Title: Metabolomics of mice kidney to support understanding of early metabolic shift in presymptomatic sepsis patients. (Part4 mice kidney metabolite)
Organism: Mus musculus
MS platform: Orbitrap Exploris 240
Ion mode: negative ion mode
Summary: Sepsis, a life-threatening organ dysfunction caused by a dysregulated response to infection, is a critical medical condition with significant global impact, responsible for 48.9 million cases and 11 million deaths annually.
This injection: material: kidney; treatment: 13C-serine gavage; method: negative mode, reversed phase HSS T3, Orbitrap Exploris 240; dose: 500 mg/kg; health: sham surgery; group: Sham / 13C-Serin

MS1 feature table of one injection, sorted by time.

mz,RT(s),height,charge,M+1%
228.846,103,8.7e4,-,-
283.856,103,7.6e4,-,-
265.890,103,7.2e4,-,-
101.934,103,6.7e4,-,-
115.921,103,5.2e4,-,-
134.895,103,5.0e4,-,-
163.897,103,4.3e4,-,-
171.879,103,4.0e4,-,-
203.844,103,4.0e4,-,-
99.926,103,3.8e4,-,-
238.875,104,1.2e5,-,-
146.046,104,5.0e4,-,-
145.881,104,4.9e4,-,-
270.911,104,4.7e4,-,-
223.901,104,1.1e5,-,-
143.884,104,8.2e4,-,-
242.887,104,5.4e4,-,-
157.863,104,4.9e4,-,-
210.879,104,4.8e4,-,-
303.131,104,4.7e4,-,-
220.909,104,4.6e4,-,-
227.937,104,3.7e4,-,-
163.941,105,1.5e5,-,-
179.936,105,1.1e5,-,-
511.792,105,9.0e4,1,25
133.907,105,8.9e4,-,-
102.934,105,6.9e4,-,-
656.715,105,6.0e4,1,28
101.024,105,5.9e4,-,-
205.936,105,3.7e4,-,-
279.908,105,3.7e4,-,-
229.874,106,1.6e5,-,-
201.136,106,1.2e5,-,-
336.859,106,1.1e5,-,-
465.787,106,8.1e4,-,-
145.014,106,6.8e4,-,-
352.853,106,5.4e4,-,-
289.936,106,4.7e4,-,-
155.910,106,3.9e4,-,-
123.902,107,1.5e5,-,-
199.899,107,1.5e5,-,-
129.867,107,1.4e5,-,-
153.913,107,1.3e5,-,-
293.885,107,1.1e5,-,-
123.878,107,1.0e5,-,-
213.873,107,9.6e4,-,-
148.879,107,8.7e4,-,-
248.904,107,7.4e4,-,-
91.912,107,7.0e4,-,-
303.913,107,6.9e4,-,-
240.872,107,4.6e4,-,-
463.794,107,4.3e4,-,-
315.864,107,3.9e4,-,-
251.913,107,3.8e4,-,-
230.115,107,8.2e4,-,-
290.099,108,6.3e4,-,-
231.871,108,5.6e4,-,-
261.109,108,3.7e4,-,-
348.859,109,1.7e5,-,-
358.209,109,5.0e4,-,-
125.899,109,4.2e4,-,-
304.869,109,1.7e5,1,15
101.941,109,1.4e5,-,-
143.935,109,1.2e5,-,-
251.115,109,5.5e4,-,-
229.937,109,5.4e4,-,-
223.109,109,4.8e4,-,-
419.933,110,3.1e5,1,22
270.010,110,3.0e5,-,-
446.060,110,2.8e5,1,17
250.965,110,2.8e5,-,-
328.982,110,2.3e5,1,19
251.973,110,2.3e5,-,-
168.963,110,1.3e5,-,-
318.953,110,1.1e5,-,-
582.866,110,1.1e5,1,24
653.939,110,1.0e5,1,32
307.000,110,9.7e4,-,-
373.927,110,9.6e4,-,-
188.941,110,9.5e4,1,16
252.962,110,8.2e4,-,-
241.945,110,8.0e4,-,-
258.999,110,7.1e4,-,-
103.920,110,7.1e4,-,-
303.005,110,7.0e4,-,-
242.015,110,6.9e4,-,-
278.910,110,6.9e4,-,-
436.032,110,6.7e4,-,-
273.972,110,6.6e4,-,-
124.991,110,6.4e4,-,-
349.868,110,6.1e4,-,-
205.968,110,6.1e4,-,-
208.972,110,6.0e4,-,-
89.941,110,5.8e4,-,-
243.942,110,5.7e4,-,-
232.041,110,5.4e4,-,-
157.931,110,5.4e4,-,-
198.994,110,5.0e4,-,-
87.925,110,4.9e4,-,-
284.992,110,4.8e4,-,-
407.932,110,4.6e4,-,-
378.929,110,4.6e4,-,-
185.947,110,4.5e4,-,-
143.952,110,4.4e4,-,-
234.007,110,4.4e4,-,-
319.961,110,4.3e4,-,-
203.889,110,4.1e4,-,-
299.136,110,3.9e4,-,-
361.010,110,3.9e4,-,-
495.000,110,3.9e4,-,-
277.984,110,3.8e4,-,-
196.947,110,3.8e4,-,-
240.937,111,2.1e5,-,-
242.934,111,1.4e5,-,-
126.881,111,1.3e5,-,-
374.987,111,9.5e4,-,-
276.913,111,8.6e4,-,-
213.918,111,6.4e4,-,-
158.908,111,6.3e4,-,-
299.919,111,4.7e4,-,-
276.139,111,4.2e4,-,-
134.988,112,8.5e4,-,-
128.878,112,8.4e4,-,-
172.868,112,8.2e4,-,-
248.887,112,4.0e4,-,-
157.872,113,1.5e5,-,-
136.863,113,1.3e5,-,-
180.900,113,1.2e5,-,-
344.866,113,5.3e4,-,-
494.790,113,4.5e4,-,-
356.098,113,2.6e5,1,23
323.029,113,4.7e4,-,-
326.830,113,4.0e4,-,-
239.903,114,1.0e5,-,-
327.969,115,2.1e5,-,-
329.966,115,1.3e5,-,-
348.026,115,1.1e5,-,-
337.997,115,9.9e4,-,-
248.904,115,7.0e4,-,-
173.093,115,6.4e4,-,-
303.029,115,5.0e4,-,-
145.941,115,4.0e4,-,-
223.840,115,3.7e4,-,-
170.871,116,1.3e5,-,-
136.910,116,9.4e4,-,-
272.173,116,9.1e4,-,-
180.973,116,8.9e4,-,-
185.845,116,5.6e4,-,-
197.890,116,3.8e4,-,-
219.845,116,2.5e5,-,-
229.874,116,2.1e5,-,-
221.842,116,1.7e5,-,-
164.836,116,1.3e5,-,-
272.958,116,9.0e4,-,-
183.848,116,8.9e4,-,-
170.833,116,8.8e4,-,-
187.861,116,8.6e4,-,-
256.955,116,7.8e4,-,-
128.035,116,7.8e4,-,-
305.992,116,7.4e4,-,-
258.978,116,6.7e4,-,-
231.871,116,6.6e4,-,-
168.836,116,6.1e4,-,-
339.838,116,6.0e4,-,-
172.830,116,5.8e4,-,-
304.984,116,5.7e4,-,-
238.858,116,5.5e4,-,-
189.858,116,5.5e4,-,-
275.880,116,3.9e4,-,-
284.926,116,3.9e4,-,-
246.965,116,3.8e4,-,-
197.808,117,1.8e5,-,-
255.822,117,1.4e5,-,-
257.819,117,1.3e5,-,-
333.121,117,1.1e5,-,-
250.929,117,7.9e4,-,-
116.035,117,7.9e4,-,-
260.958,117,5.6e4,-,-
240.900,117,5.5e4,-,-
265.851,117,5.4e4,-,-
267.848,117,4.7e4,-,-
178.018,117,4.6e4,-,-
259.816,118,5.2e4,-,-
244.167,118,4.5e4,-,-
286.906,118,3.7e4,-,-
119.035,118,1.7e5,-,-
243.900,118,1.0e5,-,-
245.897,118,6.7e4,-,-
317.937,119,2.9e5,1,9
163.847,121,2.8e5,-,-
161.850,121,2.6e5,-,-
209.834,121,2.0e5,-,-
129.867,121,1.5e5,-,-
189.870,121,1.3e5,-,-
165.844,121,8.8e4,-,-
228.846,121,8.2e4,-,-
230.843,121,5.7e4,-,-
285.853,121,5.1e4,-,-
141.913,121,4.9e4,-,-
240.872,121,4.3e4,-,-
129.936,121,2.7e5,-,-
116.929,121,2.6e5,-,-
219.863,121,1.8e5,-,-
187.874,121,1.7e5,-,-
144.923,121,1.6e5,-,-
123.902,121,1.4e5,-,-
238.875,121,1.4e5,-,-
173.926,121,1.2e5,-,-
123.878,121,1.1e5,-,-
293.885,121,1.0e5,-,-
223.902,121,1.0e5,-,-
119.908,121,9.4e4,-,-
265.890,121,8.9e4,-,-
85.947,121,8.6e4,-,-
283.856,121,8.2e4,-,-
275.919,121,6.4e4,-,-
303.913,121,6.4e4,-,-
169.907,121,6.2e4,-,-
210.879,121,5.7e4,-,-
352.853,121,5.3e4,-,-
252.916,121,5.2e4,-,-
155.910,121,5.0e4,-,-
221.947,121,4.6e4,-,-
220.909,121,4.4e4,-,-
157.863,121,4.4e4,-,-
211.918,121,4.4e4,-,-
656.715,121,4.3e4,1,29
134.895,121,4.1e4,-,-
463.793,121,4.1e4,-,-
203.844,121,3.9e4,-,-
307.856,122,1.0e5,-,-
145.881,122,5.5e4,-,-
453.786,122,3.9e4,-,-
496.790,122,3.8e4,-,-
199.899,123,1.5e5,-,-
153.913,123,1.2e5,-,-
338.859,123,5.1e4,-,-
201.958,124,1.4e5,-,-
157.968,124,8.3e4,-,-
172.947,124,5.6e4,-,-
241.974,125,2.4e5,-,-
199.978,125,2.3e5,-,-
215.886,125,2.2e5,-,-
225.957,125,1.9e5,-,-
99.926,125,1.7e5,-,-
246.978,125,1.1e5,-,-
169.899,125,8.3e4,-,-
174.962,125,7.4e4,-,-
127.957,125,5.4e4,-,-
156.952,125,3.8e4,-,-
229.952,126,3.1e5,-,-
92.035,126,3.0e5,-,-
187.978,126,2.2e5,1,16
313.004,126,2.1e5,1,26
183.947,126,2.0e5,-,-
229.972,126,1.7e5,-,-
227.973,126,1.5e5,-,-
185.963,126,1.4e5,-,-
234.976,126,1.3e5,-,-
420.916,126,1.3e5,1,33
203.014,126,1.3e5,1,16
87.009,126,1.3e5,-,-
464.942,126,1.0e5,1,41
221.012,126,1.0e5,-,-
71.014,126,8.0e4,-,-
190.052,126,7.9e4,-,-
115.021,126,7.9e4,-,-
240.983,126,6.8e4,-,-
143.952,126,5.7e4,-,-
432.917,126,5.2e4,-,-
390.906,126,5.1e4,-,-
189.957,126,5.1e4,-,-
218.982,126,4.4e4,-,-
322.871,126,4.4e4,-,-
236.971,126,4.1e4,-,-
133.014,126,4.0e4,-,-
418.901,126,4.0e4,-,-
201.071,126,3.7e4,-,-
232.976,127,2.5e5,-,-
268.978,127,2.3e5,1,17
188.949,127,2.2e5,1,7
346.880,127,1.8e5,-,-
144.959,127,1.5e5,-,-
332.900,127,1.3e5,1,20
201.038,127,9.9e4,-,-
377.898,127,9.1e4,1,15
376.926,127,8.1e4,-,-
375.918,127,7.9e4,-,-
242.979,127,7.9e4,-,-
214.897,127,5.7e4,-,-
203.082,127,5.4e4,-,-
188.921,127,4.9e4,-,-
231.099,127,2.6e5,1,10
178.920,127,2.5e5,-,-
392.885,127,7.6e4,1,34
410.887,127,6.1e4,-,-
267.944,127,5.9e4,-,-
233.947,128,1.3e5,-,-
179.928,128,6.3e4,-,-
535.829,128,5.3e4,1,34
180.917,129,8.2e4,-,-
186.923,129,7.1e4,-,-
260.909,129,5.8e4,-,-
259.910,129,5.6e4,-,-
367.869,129,4.8e4,-,-
264.911,129,3.8e4,-,-
134.865,129,2.9e5,-,-
223.918,129,1.5e5,-,-
136.863,129,1.1e5,-,-
262.909,129,7.5e4,-,-
334.880,129,6.9e4,-,-
171.896,129,5.0e4,-,-
339.838,129,4.9e4,-,-
256.911,129,4.9e4,-,-
261.910,129,3.9e4,-,-
273.900,129,3.9e4,-,-
196.957,129,3.8e4,-,-
157.872,130,1.2e5,-,-
244.130,130,8.2e4,-,-
379.877,130,5.8e4,1,18
369.848,130,4.9e4,-,-
225.915,130,4.4e4,-,-
341.984,132,5.5e4,-,-
343.981,132,4.2e4,-,-
217.119,133,2.6e5,1,11
352.013,133,4.1e4,-,-
173.093,133,3.7e4,-,-
157.968,135,2.1e5,-,-
144.923,135,2.0e5,-,-
173.963,135,1.9e5,-,-
99.926,135,1.1e5,-,-
119.908,135,9.1e4,-,-
101.934,135,7.5e4,-,-
115.921,135,7.2e4,-,-
155.952,135,6.7e4,-,-
134.895,135,5.6e4,-,-
237.055,140,5.4e4,-,-
305.944,140,5.2e4,-,-
203.889,140,4.3e4,-,-
134.865,141,3.0e5,-,-
155.874,141,2.7e5,-,-
272.909,141,2.4e5,-,-
162.839,141,2.2e5,-,-
160.842,141,2.2e5,-,-
282.937,141,2.2e5,-,-
451.905,141,2.1e5,1,25
348.859,141,2.0e5,1,8
360.953,141,1.7e5,-,-
293.975,141,1.7e5,-,-
248.976,141,1.4e5,-,-
274.906,141,1.4e5,-,-
442.017,141,1.1e5,-,-
136.863,141,1.1e5,-,-
336.992,141,1.0e5,-,-
126.881,141,9.8e4,-,-
310.882,141,9.7e4,-,-
614.838,141,9.3e4,1,30
301.982,141,9.2e4,-,-
283.946,141,9.1e4,-,-
308.885,141,9.1e4,-,-
510.005,141,8.5e4,-,-
350.925,141,7.8e4,-,-
406.959,141,7.6e4,-,-
326.964,141,7.4e4,-,-
284.934,141,7.3e4,-,-
164.836,141,6.9e4,-,-
158.908,141,6.5e4,-,-
273.917,141,6.4e4,-,-
238.948,141,6.3e4,-,-
290.987,141,5.9e4,-,-
187.861,141,5.8e4,-,-
338.971,141,5.7e4,-,-
128.878,141,5.7e4,-,-
183.848,141,5.3e4,-,-
223.924,141,5.0e4,-,-
290.971,141,4.6e4,-,-
339.838,141,4.4e4,-,-
213.918,141,4.4e4,-,-
405.899,141,4.3e4,-,-
309.957,141,4.3e4,-,-
145.941,141,4.2e4,-,-
312.879,141,4.0e4,-,-
410.902,141,3.9e4,-,-
172.830,141,3.7e4,-,-
170.833,141,8.3e4,-,-
168.836,141,5.0e4,-,-
102.934,142,7.2e4,-,-
144.923,144,2.6e5,-,-
173.926,144,1.5e5,-,-
201.957,144,1.5e5,-,-
85.947,144,1.3e5,-,-
119.908,144,1.2e5,-,-
101.934,144,1.1e5,-,-
134.895,144,9.0e4,-,-
115.921,144,8.8e4,-,-
157.968,144,7.4e4,-,-
99.926,144,7.3e4,-,-
163.897,144,6.4e4,-,-
295.903,144,6.3e4,-,-
173.963,144,6.0e4,-,-
